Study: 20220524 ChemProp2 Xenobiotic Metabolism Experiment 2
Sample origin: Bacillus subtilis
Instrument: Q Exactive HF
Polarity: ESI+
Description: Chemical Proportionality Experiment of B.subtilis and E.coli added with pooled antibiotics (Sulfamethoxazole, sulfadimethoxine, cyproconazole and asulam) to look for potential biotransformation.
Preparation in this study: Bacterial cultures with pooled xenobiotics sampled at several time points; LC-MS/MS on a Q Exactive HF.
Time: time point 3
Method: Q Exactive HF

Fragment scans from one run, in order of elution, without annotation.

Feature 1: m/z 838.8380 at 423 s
	m/z 90.9771 intensiteit 48
	m/z 158.9641 intensiteit 50
	m/z 224.9021 intensiteit 4
	m/z 226.9513 intensiteit 100
	m/z 294.9373 intensiteit 6
	m/z 362.9246 intensiteit 17
	m/z 430.9143 intensiteit 5

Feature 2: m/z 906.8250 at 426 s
	m/z 90.9770 intensiteit 38
	m/z 158.9638 intensiteit 40
	m/z 220.1516 intensiteit 11
	m/z 220.1777 intensiteit 5
	m/z 226.9513 intensiteit 100
	m/z 294.9387 intensiteit 6
	m/z 362.9252 intensiteit 19
	m/z 430.9149 intensiteit 5

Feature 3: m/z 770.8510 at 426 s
	m/z 90.9771 intensiteit 61
	m/z 158.9641 intensiteit 57
	m/z 218.8881 intensiteit 7
	m/z 218.9154 intensiteit 7
	m/z 226.9513 intensiteit 100
	m/z 362.9253 intensiteit 10

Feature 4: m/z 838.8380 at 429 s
	m/z 90.9770 intensiteit 42
	m/z 158.9640 intensiteit 47
	m/z 226.9513 intensiteit 100
	m/z 303.3311 intensiteit 5
	m/z 362.9255 intensiteit 18
	m/z 430.9125 intensiteit 4

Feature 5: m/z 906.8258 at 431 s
	m/z 90.9770 intensiteit 45
	m/z 158.9639 intensiteit 49
	m/z 220.1611 intensiteit 14
	m/z 226.9511 intensiteit 100
	m/z 294.9391 intensiteit 7
	m/z 362.9255 intensiteit 22
	m/z 430.9132 intensiteit 8

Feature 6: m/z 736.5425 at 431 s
	m/z 57.0705 intensiteit 12
	m/z 74.0970 intensiteit 100
	m/z 219.0205 intensiteit 19
	m/z 495.2640 intensiteit 11
	m/z 551.3246 intensiteit 5

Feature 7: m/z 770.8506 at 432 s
	m/z 90.9771 intensiteit 59
	m/z 158.9640 intensiteit 54
	m/z 226.9513 intensiteit 100
	m/z 362.9267 intensiteit 12

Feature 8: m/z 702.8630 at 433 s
	m/z 90.9770 intensiteit 66
	m/z 158.9640 intensiteit 55
	m/z 226.9512 intensiteit 100
	m/z 362.9245 intensiteit 5

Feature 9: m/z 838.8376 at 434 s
	m/z 90.9770 intensiteit 50
	m/z 158.9639 intensiteit 53
	m/z 226.9512 intensiteit 100
	m/z 294.9387 intensiteit 5
	m/z 303.3153 intensiteit 4
	m/z 362.9254 intensiteit 18
	m/z 430.9083 intensiteit 5

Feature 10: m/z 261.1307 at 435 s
	m/z 61.0369 intensiteit 4
	m/z 219.7570 intensiteit 15
	m/z 219.7837 intensiteit 11
	m/z 229.1622 intensiteit 4
	m/z 261.1304 intensiteit 100

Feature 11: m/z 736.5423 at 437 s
	m/z 57.0705 intensiteit 9
	m/z 74.0970 intensiteit 100
	m/z 221.0722 intensiteit 12
	m/z 439.2020 intensiteit 5
	m/z 495.2603 intensiteit 10

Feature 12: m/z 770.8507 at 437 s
	m/z 90.9771 intensiteit 63
	m/z 158.9639 intensiteit 59
	m/z 218.0097 intensiteit 12
	m/z 218.0362 intensiteit 5
	m/z 226.9511 intensiteit 100
	m/z 362.9255 intensiteit 9

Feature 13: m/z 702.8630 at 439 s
	m/z 90.9770 intensiteit 66
	m/z 158.9640 intensiteit 60
	m/z 219.1637 intensiteit 10
	m/z 226.9512 intensiteit 100
	m/z 362.9238 intensiteit 4

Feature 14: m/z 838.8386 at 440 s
	m/z 90.9771 intensiteit 45
	m/z 158.9639 intensiteit 47
	m/z 226.9513 intensiteit 100
	m/z 294.9398 intensiteit 5
	m/z 303.3324 intensiteit 4
	m/z 362.9274 intensiteit 14
	m/z 430.9119 intensiteit 6

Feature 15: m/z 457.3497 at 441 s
	m/z 74.0968 intensiteit 6
	m/z 75.0878 intensiteit 4
	m/z 97.0668 intensiteit 5
	m/z 184.8895 intensiteit 13
	m/z 221.1787 intensiteit 24
	m/z 297.8277 intensiteit 5
	m/z 301.2969 intensiteit 5
	m/z 303.3170 intensiteit 6
	m/z 457.3500 intensiteit 100

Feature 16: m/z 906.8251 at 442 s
	m/z 90.9771 intensiteit 49
	m/z 158.9640 intensiteit 54
	m/z 224.2103 intensiteit 6
	m/z 226.9512 intensiteit 100
	m/z 294.9386 intensiteit 6
	m/z 362.9260 intensiteit 20
	m/z 430.9119 intensiteit 9

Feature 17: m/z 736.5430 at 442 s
	m/z 57.0706 intensiteit 14
	m/z 74.0970 intensiteit 100
	m/z 220.1581 intensiteit 15
	m/z 226.9503 intensiteit 4
	m/z 383.1370 intensiteit 4
	m/z 439.2007 intensiteit 6
	m/z 495.2624 intensiteit 10
	m/z 551.3240 intensiteit 5

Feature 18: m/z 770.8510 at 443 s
	m/z 90.9771 intensiteit 60
	m/z 158.9640 intensiteit 54
	m/z 226.9513 intensiteit 100
	m/z 294.9380 intensiteit 4
	m/z 362.9255 intensiteit 10

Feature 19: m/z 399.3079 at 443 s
	m/z 78.9974 intensiteit 4
	m/z 95.8780 intensiteit 4
	m/z 203.8408 intensiteit 3
	m/z 218.0092 intensiteit 25
	m/z 218.0365 intensiteit 14
	m/z 285.0678 intensiteit 4
	m/z 303.3189 intensiteit 5
	m/z 399.3085 intensiteit 100

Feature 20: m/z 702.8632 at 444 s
	m/z 90.9770 intensiteit 76
	m/z 158.9640 intensiteit 66
	m/z 226.9512 intensiteit 100
	m/z 362.9284 intensiteit 6

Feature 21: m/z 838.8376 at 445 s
	m/z 90.9770 intensiteit 47
	m/z 158.9639 intensiteit 49
	m/z 220.2387 intensiteit 11
	m/z 226.9512 intensiteit 100
	m/z 362.9254 intensiteit 14
	m/z 430.9133 intensiteit 4

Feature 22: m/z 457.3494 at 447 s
	m/z 146.0633 intensiteit 5
	m/z 159.0960 intensiteit 6
	m/z 184.8888 intensiteit 15
	m/z 224.8881 intensiteit 11
	m/z 252.8737 intensiteit 8
	m/z 276.8568 intensiteit 5
	m/z 323.9444 intensiteit 6
	m/z 457.3513 intensiteit 100

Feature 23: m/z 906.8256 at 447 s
	m/z 90.9770 intensiteit 44
	m/z 158.9639 intensiteit 48
	m/z 226.9512 intensiteit 100
	m/z 294.9385 intensiteit 5
	m/z 303.3405 intensiteit 5
	m/z 362.9258 intensiteit 20
	m/z 430.9108 intensiteit 6

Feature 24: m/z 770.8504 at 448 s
	m/z 90.9770 intensiteit 56
	m/z 158.9640 intensiteit 61
	m/z 220.1543 intensiteit 8
	m/z 226.9512 intensiteit 100
	m/z 362.9268 intensiteit 10

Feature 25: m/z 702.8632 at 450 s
	m/z 90.9770 intensiteit 69
	m/z 158.9640 intensiteit 60
	m/z 226.9512 intensiteit 100
	m/z 362.9244 intensiteit 4

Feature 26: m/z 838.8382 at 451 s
	m/z 90.9770 intensiteit 46
	m/z 158.9640 intensiteit 49
	m/z 226.9512 intensiteit 100
	m/z 294.9392 intensiteit 5
	m/z 362.9257 intensiteit 19
	m/z 430.9128 intensiteit 5

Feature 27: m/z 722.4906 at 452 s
	m/z 57.0706 intensiteit 12
	m/z 74.0969 intensiteit 100
	m/z 82.9469 intensiteit 7
	m/z 90.9233 intensiteit 6
	m/z 105.0125 intensiteit 7
	m/z 178.1543 intensiteit 7
	m/z 224.8800 intensiteit 12
	m/z 224.9020 intensiteit 9
	m/z 459.8164 intensiteit 8
	m/z 684.5469 intensiteit 7

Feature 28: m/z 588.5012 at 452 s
	m/z 57.0705 intensiteit 15
	m/z 62.9114 intensiteit 5
	m/z 74.0970 intensiteit 100
	m/z 110.0561 intensiteit 6
	m/z 193.2313 intensiteit 6
	m/z 303.3313 intensiteit 20
	m/z 396.8969 intensiteit 6
	m/z 580.8145 intensiteit 6

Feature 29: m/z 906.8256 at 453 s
	m/z 90.9771 intensiteit 41
	m/z 158.9640 intensiteit 45
	m/z 226.9513 intensiteit 100
	m/z 294.9381 intensiteit 6
	m/z 362.9250 intensiteit 18
	m/z 430.9144 intensiteit 8

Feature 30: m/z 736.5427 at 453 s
	m/z 57.0706 intensiteit 12
	m/z 74.0970 intensiteit 100
	m/z 90.9771 intensiteit 5
	m/z 303.3289 intensiteit 9
	m/z 383.1413 intensiteit 4
	m/z 439.2028 intensiteit 6
	m/z 495.2663 intensiteit 11
	m/z 551.3256 intensiteit 4

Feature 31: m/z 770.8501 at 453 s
	m/z 90.9770 intensiteit 61
	m/z 158.9639 intensiteit 57
	m/z 226.9512 intensiteit 100
	m/z 362.9253 intensiteit 8

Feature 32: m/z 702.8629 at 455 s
	m/z 90.9770 intensiteit 73
	m/z 158.9639 intensiteit 62
	m/z 221.1889 intensiteit 5
	m/z 226.9512 intensiteit 100
	m/z 362.9270 intensiteit 6

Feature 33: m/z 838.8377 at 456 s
	m/z 90.9770 intensiteit 48
	m/z 158.9640 intensiteit 55
	m/z 221.0800 intensiteit 5
	m/z 226.9512 intensiteit 100
	m/z 294.9373 intensiteit 5
	m/z 362.9259 intensiteit 15
	m/z 430.9138 intensiteit 6

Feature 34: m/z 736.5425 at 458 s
	m/z 57.0706 intensiteit 19
	m/z 74.0970 intensiteit 100
	m/z 226.9503 intensiteit 4
	m/z 303.3353 intensiteit 7
	m/z 383.1387 intensiteit 6
	m/z 439.1977 intensiteit 7
	m/z 495.2641 intensiteit 10
	m/z 551.3245 intensiteit 6
	m/z 607.3893 intensiteit 6

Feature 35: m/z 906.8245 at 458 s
	m/z 90.9770 intensiteit 42
	m/z 158.9638 intensiteit 40
	m/z 226.9511 intensiteit 100
	m/z 294.9391 intensiteit 6
	m/z 303.3324 intensiteit 7
	m/z 362.9256 intensiteit 18
	m/z 430.9133 intensiteit 6

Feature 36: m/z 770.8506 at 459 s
	m/z 90.9771 intensiteit 59
	m/z 158.9639 intensiteit 56
	m/z 226.9512 intensiteit 100
	m/z 362.9262 intensiteit 11

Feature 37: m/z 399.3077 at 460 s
	m/z 77.0060 intensiteit 4
	m/z 201.8805 intensiteit 4
	m/z 303.3330 intensiteit 4
	m/z 399.3091 intensiteit 100

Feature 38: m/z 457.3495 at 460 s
	m/z 184.8887 intensiteit 7
	m/z 217.9727 intensiteit 42
	m/z 217.9995 intensiteit 24
	m/z 255.8360 intensiteit 5
	m/z 276.7522 intensiteit 5
	m/z 303.3285 intensiteit 8
	m/z 433.3548 intensiteit 5
	m/z 457.3516 intensiteit 100

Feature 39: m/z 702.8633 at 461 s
	m/z 90.9771 intensiteit 69
	m/z 158.9640 intensiteit 66
	m/z 226.9511 intensiteit 100
	m/z 362.9262 intensiteit 5

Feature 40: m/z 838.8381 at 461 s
	m/z 90.9770 intensiteit 52
	m/z 158.9639 intensiteit 51
	m/z 226.9512 intensiteit 100
	m/z 294.9384 intensiteit 6
	m/z 303.3290 intensiteit 5
	m/z 362.9255 intensiteit 15
	m/z 430.9115 intensiteit 5

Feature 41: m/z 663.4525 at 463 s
	m/z 57.0706 intensiteit 29
	m/z 136.0617 intensiteit 28
	m/z 327.0775 intensiteit 47
	m/z 383.1403 intensiteit 56
	m/z 439.2032 intensiteit 74
	m/z 495.2653 intensiteit 100
	m/z 551.3274 intensiteit 39
	m/z 607.3879 intensiteit 7
	m/z 663.4612 intensiteit 7

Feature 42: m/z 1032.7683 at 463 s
	m/z 80.9483 intensiteit 16
	m/z 90.9769 intensiteit 32
	m/z 158.9643 intensiteit 43
	m/z 216.9220 intensiteit 47
	m/z 224.8825 intensiteit 11
	m/z 226.9509 intensiteit 100
	m/z 352.8968 intensiteit 34
	m/z 362.9261 intensiteit 12
	m/z 420.8848 intensiteit 36
	m/z 430.9110 intensiteit 10

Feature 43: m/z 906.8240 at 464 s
	m/z 90.9770 intensiteit 44
	m/z 158.9640 intensiteit 54
	m/z 226.9512 intensiteit 100
	m/z 294.9373 intensiteit 6
	m/z 362.9243 intensiteit 21
	m/z 430.9129 intensiteit 8

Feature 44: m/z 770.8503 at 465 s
	m/z 90.9770 intensiteit 58
	m/z 158.9640 intensiteit 57
	m/z 226.9513 intensiteit 100
	m/z 294.9383 intensiteit 5
	m/z 362.9258 intensiteit 9

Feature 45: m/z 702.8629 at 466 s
	m/z 90.9771 intensiteit 69
	m/z 158.9640 intensiteit 62
	m/z 226.9513 intensiteit 100
	m/z 362.9271 intensiteit 6

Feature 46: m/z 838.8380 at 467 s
	m/z 90.9771 intensiteit 39
	m/z 158.9641 intensiteit 46
	m/z 226.9513 intensiteit 100
	m/z 294.9375 intensiteit 6
	m/z 303.3288 intensiteit 5
	m/z 362.9258 intensiteit 19

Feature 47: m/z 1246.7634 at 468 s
	m/z 90.9771 intensiteit 18
	m/z 158.9640 intensiteit 35
	m/z 226.9512 intensiteit 100
	m/z 294.9381 intensiteit 5
	m/z 303.3291 intensiteit 14
	m/z 362.9269 intensiteit 28
	m/z 430.9133 intensiteit 37
	m/z 498.9005 intensiteit 10
	m/z 566.8884 intensiteit 8

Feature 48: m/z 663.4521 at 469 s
	m/z 57.0705 intensiteit 23
	m/z 136.0618 intensiteit 57
	m/z 303.3083 intensiteit 9
	m/z 303.3443 intensiteit 8
	m/z 327.0783 intensiteit 34
	m/z 383.1403 intensiteit 52
	m/z 439.2033 intensiteit 68
	m/z 495.2658 intensiteit 100
	m/z 551.3283 intensiteit 39
	m/z 607.3862 intensiteit 9

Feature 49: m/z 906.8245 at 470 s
	m/z 90.9771 intensiteit 39
	m/z 158.9640 intensiteit 47
	m/z 226.9513 intensiteit 100
	m/z 294.9386 intensiteit 6
	m/z 362.9258 intensiteit 23
	m/z 430.9118 intensiteit 7

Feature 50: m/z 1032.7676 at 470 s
	m/z 80.9480 intensiteit 17
	m/z 90.9769 intensiteit 44
	m/z 158.9641 intensiteit 49
	m/z 216.9227 intensiteit 55
	m/z 224.9002 intensiteit 13
	m/z 226.9513 intensiteit 100
	m/z 352.8973 intensiteit 29
	m/z 362.9258 intensiteit 12
	m/z 420.8843 intensiteit 22
	m/z 430.9103 intensiteit 8

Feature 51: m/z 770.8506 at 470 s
	m/z 90.9770 intensiteit 57
	m/z 158.9639 intensiteit 56
	m/z 226.9512 intensiteit 100
	m/z 362.9253 intensiteit 12

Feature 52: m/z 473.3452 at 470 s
	m/z 64.9781 intensiteit 11
	m/z 224.8875 intensiteit 19
	m/z 254.8759 intensiteit 7
	m/z 423.9996 intensiteit 7
	m/z 473.3445 intensiteit 100

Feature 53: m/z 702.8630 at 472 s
	m/z 90.9770 intensiteit 69
	m/z 158.9640 intensiteit 60
	m/z 226.9512 intensiteit 100
	m/z 362.9236 intensiteit 5

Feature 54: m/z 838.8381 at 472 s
	m/z 90.9771 intensiteit 54
	m/z 158.9640 intensiteit 51
	m/z 226.9512 intensiteit 100
	m/z 294.9374 intensiteit 6
	m/z 303.3296 intensiteit 6
	m/z 362.9260 intensiteit 19
	m/z 430.9124 intensiteit 7

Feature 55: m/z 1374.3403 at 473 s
	m/z 158.9637 intensiteit 6
	m/z 226.9516 intensiteit 14
	m/z 274.1498 intensiteit 4
	m/z 303.3293 intensiteit 5
	m/z 352.8961 intensiteit 5
	m/z 566.8981 intensiteit 4
	m/z 709.5923 intensiteit 4
	m/z 1061.0144 intensiteit 4
	m/z 1134.1589 intensiteit 3
	m/z 1374.3364 intensiteit 100

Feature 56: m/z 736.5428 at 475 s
	m/z 57.0706 intensiteit 14
	m/z 74.0970 intensiteit 100
	m/z 439.2014 intensiteit 7
	m/z 495.2651 intensiteit 11
	m/z 551.3265 intensiteit 6

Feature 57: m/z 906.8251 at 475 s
	m/z 90.9770 intensiteit 45
	m/z 158.9638 intensiteit 50
	m/z 226.9512 intensiteit 100
	m/z 294.9382 intensiteit 5
	m/z 362.9258 intensiteit 20
	m/z 430.9143 intensiteit 7

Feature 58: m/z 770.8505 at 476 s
	m/z 90.9771 intensiteit 58
	m/z 158.9640 intensiteit 51
	m/z 226.9513 intensiteit 100
	m/z 362.9258 intensiteit 10

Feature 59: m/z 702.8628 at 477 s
	m/z 90.9771 intensiteit 75
	m/z 158.9641 intensiteit 64
	m/z 226.9513 intensiteit 100
	m/z 362.9263 intensiteit 5

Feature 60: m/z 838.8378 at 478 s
	m/z 90.9770 intensiteit 48
	m/z 158.9639 intensiteit 51
	m/z 226.9511 intensiteit 100
	m/z 294.9388 intensiteit 5
	m/z 303.3228 intensiteit 4
	m/z 362.9263 intensiteit 15
	m/z 430.9131 intensiteit 6

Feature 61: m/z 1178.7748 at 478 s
	m/z 90.9770 intensiteit 22
	m/z 158.9639 intensiteit 39
	m/z 219.0093 intensiteit 21
	m/z 226.9512 intensiteit 100
	m/z 294.9394 intensiteit 7
	m/z 362.9253 intensiteit 33
	m/z 430.9132 intensiteit 29
	m/z 498.8977 intensiteit 5

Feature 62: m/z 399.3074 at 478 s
	m/z 51.0374 intensiteit 3
	m/z 68.0453 intensiteit 4
	m/z 303.3437 intensiteit 6
	m/z 399.3089 intensiteit 100

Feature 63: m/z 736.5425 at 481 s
	m/z 57.0705 intensiteit 13
	m/z 74.0970 intensiteit 100
	m/z 226.9509 intensiteit 5
	m/z 439.2010 intensiteit 7
	m/z 495.2668 intensiteit 10
	m/z 551.3257 intensiteit 4
	m/z 607.3845 intensiteit 5

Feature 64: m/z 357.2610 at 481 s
	m/z 139.9877 intensiteit 4
	m/z 145.1152 intensiteit 5
	m/z 217.9055 intensiteit 13
	m/z 217.9319 intensiteit 39
	m/z 221.0918 intensiteit 4
	m/z 318.9708 intensiteit 4
	m/z 357.2608 intensiteit 100

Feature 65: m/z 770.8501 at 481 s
	m/z 90.9771 intensiteit 59
	m/z 158.9640 intensiteit 53
	m/z 226.9512 intensiteit 100
	m/z 362.9257 intensiteit 9

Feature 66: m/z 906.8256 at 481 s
	m/z 90.9771 intensiteit 45
	m/z 158.9640 intensiteit 51
	m/z 221.0658 intensiteit 5
	m/z 226.9512 intensiteit 100
	m/z 362.9256 intensiteit 19
	m/z 430.9134 intensiteit 6

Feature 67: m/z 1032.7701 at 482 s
	m/z 80.9483 intensiteit 16
	m/z 90.9771 intensiteit 33
	m/z 158.9638 intensiteit 47
	m/z 216.9224 intensiteit 52
	m/z 226.9512 intensiteit 100
	m/z 284.9918 intensiteit 7
	m/z 352.8949 intensiteit 29
	m/z 362.9257 intensiteit 14
	m/z 420.8836 intensiteit 25
	m/z 430.9139 intensiteit 10

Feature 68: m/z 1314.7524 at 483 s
	m/z 90.9771 intensiteit 16
	m/z 158.9639 intensiteit 31
	m/z 226.9512 intensiteit 100
	m/z 294.9388 intensiteit 5
	m/z 362.9257 intensiteit 27
	m/z 430.9128 intensiteit 29
	m/z 498.8988 intensiteit 10
	m/z 566.8853 intensiteit 8

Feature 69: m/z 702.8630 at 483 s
	m/z 90.9770 intensiteit 69
	m/z 158.9639 intensiteit 59
	m/z 226.9512 intensiteit 100
	m/z 362.9252 intensiteit 5

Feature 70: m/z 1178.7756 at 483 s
	m/z 90.9770 intensiteit 23
	m/z 158.9639 intensiteit 34
	m/z 226.9512 intensiteit 100
	m/z 294.9389 intensiteit 6
	m/z 362.9258 intensiteit 27
	m/z 430.9129 intensiteit 27
	m/z 498.9003 intensiteit 7

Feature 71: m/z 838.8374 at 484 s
	m/z 90.9770 intensiteit 52
	m/z 158.9639 intensiteit 53
	m/z 226.9511 intensiteit 100
	m/z 294.9388 intensiteit 5
	m/z 362.9257 intensiteit 19
	m/z 430.9134 intensiteit 7

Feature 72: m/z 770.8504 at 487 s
	m/z 90.9770 intensiteit 58
	m/z 158.9639 intensiteit 50
	m/z 225.0744 intensiteit 8
	m/z 226.9510 intensiteit 100
	m/z 294.9386 intensiteit 5
	m/z 362.9242 intensiteit 6

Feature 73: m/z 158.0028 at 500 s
	m/z 78.9975 intensiteit 10
	m/z 97.0079 intensiteit 36
	m/z 106.9922 intensiteit 22
	m/z 125.0026 intensiteit 100
	m/z 148.0183 intensiteit 5

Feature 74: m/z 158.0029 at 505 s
	m/z 78.9976 intensiteit 9
	m/z 97.0079 intensiteit 36
	m/z 106.9922 intensiteit 21
	m/z 125.0026 intensiteit 100
	m/z 148.0185 intensiteit 4

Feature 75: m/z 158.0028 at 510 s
	m/z 78.9975 intensiteit 8
	m/z 97.0079 intensiteit 37
	m/z 106.9922 intensiteit 23
	m/z 125.0026 intensiteit 100

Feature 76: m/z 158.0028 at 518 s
	m/z 78.9975 intensiteit 8
	m/z 97.0079 intensiteit 37
	m/z 106.9921 intensiteit 21
	m/z 125.0025 intensiteit 100

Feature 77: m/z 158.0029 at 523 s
	m/z 78.9975 intensiteit 9
	m/z 97.0080 intensiteit 35
	m/z 106.9922 intensiteit 21
	m/z 125.0026 intensiteit 100

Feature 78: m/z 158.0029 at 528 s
	m/z 72.0814 intensiteit 4
	m/z 78.9976 intensiteit 10
	m/z 97.0079 intensiteit 34
	m/z 106.9922 intensiteit 24
	m/z 125.0026 intensiteit 100

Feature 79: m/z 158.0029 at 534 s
	m/z 72.0814 intensiteit 4
	m/z 78.9976 intensiteit 9
	m/z 97.0079 intensiteit 37
	m/z 106.9922 intensiteit 23
	m/z 125.0026 intensiteit 100

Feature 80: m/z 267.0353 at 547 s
	m/z 73.0473 intensiteit 54
	m/z 74.1029 intensiteit 15
	m/z 91.0579 intensiteit 100
	m/z 224.8334 intensiteit 33
	m/z 229.0020 intensiteit 30
	m/z 252.9822 intensiteit 23

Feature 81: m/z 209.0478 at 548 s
	m/z 209.0116 intensiteit 48
	m/z 209.0472 intensiteit 100
	m/z 209.0942 intensiteit 32
	m/z 209.1526 intensiteit 33

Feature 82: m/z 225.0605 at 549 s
	m/z 69.8857 intensiteit 63
	m/z 93.0545 intensiteit 64
	m/z 205.0329 intensiteit 67
	m/z 225.0626 intensiteit 100

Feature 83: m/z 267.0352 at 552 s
	m/z 62.0540 intensiteit 8
	m/z 73.0473 intensiteit 62
	m/z 91.0578 intensiteit 100
	m/z 99.0340 intensiteit 8
	m/z 224.8457 intensiteit 19
	m/z 229.0014 intensiteit 18
	m/z 247.0132 intensiteit 12
	m/z 252.9831 intensiteit 21
	m/z 267.0318 intensiteit 18

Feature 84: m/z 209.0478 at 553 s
	m/z 50.0508 intensiteit 21
	m/z 51.0077 intensiteit 20
	m/z 209.0474 intensiteit 100

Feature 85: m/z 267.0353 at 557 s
	m/z 73.0474 intensiteit 51
	m/z 91.0578 intensiteit 100
	m/z 181.9445 intensiteit 10
	m/z 224.8351 intensiteit 25
	m/z 229.0005 intensiteit 19
	m/z 252.9833 intensiteit 16

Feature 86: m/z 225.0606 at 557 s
	m/z 50.1733 intensiteit 100
	m/z 208.6739 intensiteit 87

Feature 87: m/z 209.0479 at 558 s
	m/z 53.9270 intensiteit 32
	m/z 84.9049 intensiteit 34
	m/z 98.9437 intensiteit 30
	m/z 125.0828 intensiteit 35
	m/z 209.0486 intensiteit 100

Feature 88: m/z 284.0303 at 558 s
	m/z 73.0470 intensiteit 23
	m/z 91.0574 intensiteit 47
	m/z 134.0410 intensiteit 22
	m/z 222.0611 intensiteit 76
	m/z 268.9962 intensiteit 25
	m/z 269.9765 intensiteit 100
	m/z 269.9998 intensiteit 65
	m/z 270.9740 intensiteit 18

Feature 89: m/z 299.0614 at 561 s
	m/z 91.0577 intensiteit 30
	m/z 154.8106 intensiteit 9
	m/z 224.8398 intensiteit 26
	m/z 268.9965 intensiteit 34
	m/z 283.0544 intensiteit 12
	m/z 285.0278 intensiteit 88
	m/z 299.0618 intensiteit 100

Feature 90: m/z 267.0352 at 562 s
	m/z 64.9925 intensiteit 10
	m/z 73.0474 intensiteit 65
	m/z 91.0577 intensiteit 100
	m/z 224.8389 intensiteit 19
	m/z 227.0217 intensiteit 13
	m/z 228.9993 intensiteit 23
	m/z 252.9835 intensiteit 16

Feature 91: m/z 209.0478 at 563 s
	m/z 108.8810 intensiteit 23
	m/z 125.0824 intensiteit 50
	m/z 135.1505 intensiteit 24
	m/z 156.9775 intensiteit 25
	m/z 207.0345 intensiteit 37
	m/z 209.0481 intensiteit 100

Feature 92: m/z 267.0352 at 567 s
	m/z 57.0787 intensiteit 8
	m/z 63.0448 intensiteit 10
	m/z 73.0474 intensiteit 55
	m/z 91.0578 intensiteit 100
	m/z 123.9524 intensiteit 9
	m/z 224.8305 intensiteit 28
	m/z 229.0014 intensiteit 24
	m/z 232.1478 intensiteit 10
	m/z 252.9828 intensiteit 21
	m/z 267.0324 intensiteit 19

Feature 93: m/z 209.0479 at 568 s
	m/z 61.9836 intensiteit 19
	m/z 125.0819 intensiteit 49
	m/z 126.9852 intensiteit 23
	m/z 127.9585 intensiteit 27
	m/z 209.0478 intensiteit 100

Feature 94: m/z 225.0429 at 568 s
	m/z 182.9692 intensiteit 5
	m/z 225.0420 intensiteit 100

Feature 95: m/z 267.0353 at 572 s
	m/z 73.0473 intensiteit 53
	m/z 91.0578 intensiteit 100
	m/z 171.8432 intensiteit 10
	m/z 224.8183 intensiteit 13
	m/z 224.8395 intensiteit 19
	m/z 229.0006 intensiteit 25
	m/z 252.9841 intensiteit 15
	m/z 260.0212 intensiteit 10

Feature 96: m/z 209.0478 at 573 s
	m/z 71.9191 intensiteit 23
	m/z 125.0820 intensiteit 39
	m/z 149.0603 intensiteit 25
	m/z 209.0471 intensiteit 100

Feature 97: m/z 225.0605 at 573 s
	m/z 55.0668 intensiteit 81
	m/z 141.0246 intensiteit 100

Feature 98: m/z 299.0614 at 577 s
	m/z 58.0247 intensiteit 9
	m/z 91.0574 intensiteit 28
	m/z 93.0539 intensiteit 9
	m/z 177.8871 intensiteit 9
	m/z 224.8397 intensiteit 25
	m/z 227.0381 intensiteit 10
	m/z 268.9961 intensiteit 45
	m/z 283.0514 intensiteit 16
	m/z 285.0276 intensiteit 100
	m/z 299.0608 intensiteit 88

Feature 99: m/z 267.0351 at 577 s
	m/z 57.8898 intensiteit 12
	m/z 73.0472 intensiteit 57
	m/z 91.0578 intensiteit 100
	m/z 224.8368 intensiteit 30
	m/z 229.0010 intensiteit 22
	m/z 247.0101 intensiteit 19
	m/z 252.9828 intensiteit 21
	m/z 265.0198 intensiteit 15
	m/z 267.0323 intensiteit 18

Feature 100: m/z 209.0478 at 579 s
	m/z 79.0656 intensiteit 26
	m/z 79.9146 intensiteit 27
	m/z 93.1094 intensiteit 26
	m/z 148.1184 intensiteit 27
	m/z 156.0260 intensiteit 32
	m/z 209.0475 intensiteit 100

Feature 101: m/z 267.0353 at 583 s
	m/z 73.0473 intensiteit 61
	m/z 76.9440 intensiteit 9
	m/z 91.0578 intensiteit 100
	m/z 224.8249 intensiteit 15
	m/z 229.0014 intensiteit 29
	m/z 240.2502 intensiteit 10
	m/z 241.1275 intensiteit 10
	m/z 252.9837 intensiteit 29
	m/z 267.0319 intensiteit 16

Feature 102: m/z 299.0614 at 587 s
	m/z 73.0474 intensiteit 10
	m/z 90.0942 intensiteit 6
	m/z 91.0577 intensiteit 21
	m/z 126.0530 intensiteit 7
	m/z 224.8265 intensiteit 15
	m/z 224.8479 intensiteit 7
	m/z 268.9968 intensiteit 31
	m/z 283.0281 intensiteit 14
	m/z 285.0280 intensiteit 70
	m/z 299.0613 intensiteit 100

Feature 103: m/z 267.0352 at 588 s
	m/z 54.9187 intensiteit 14
	m/z 73.0473 intensiteit 53
	m/z 91.0580 intensiteit 100
	m/z 224.8256 intensiteit 28
	m/z 224.8487 intensiteit 17
	m/z 229.0014 intensiteit 33
	m/z 251.0031 intensiteit 16
	m/z 252.9837 intensiteit 23
	m/z 265.0199 intensiteit 13
	m/z 267.0322 intensiteit 25

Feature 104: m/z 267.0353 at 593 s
	m/z 73.0473 intensiteit 55
	m/z 91.0578 intensiteit 100
	m/z 112.1207 intensiteit 12
	m/z 224.8223 intensiteit 12
	m/z 224.8417 intensiteit 15
	m/z 227.0225 intensiteit 13
	m/z 229.0007 intensiteit 20
	m/z 252.9822 intensiteit 16
	m/z 264.0967 intensiteit 10
	m/z 267.0326 intensiteit 20

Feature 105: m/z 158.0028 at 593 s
	m/z 78.9975 intensiteit 9
	m/z 97.0079 intensiteit 38
	m/z 106.9922 intensiteit 24
	m/z 125.0025 intensiteit 100

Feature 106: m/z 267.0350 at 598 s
	m/z 73.0474 intensiteit 61
	m/z 91.0578 intensiteit 100
	m/z 150.8251 intensiteit 8
	m/z 224.8347 intensiteit 24
	m/z 227.0237 intensiteit 10
	m/z 229.0015 intensiteit 30
	m/z 247.0124 intensiteit 11
	m/z 252.9836 intensiteit 21
	m/z 267.0327 intensiteit 15
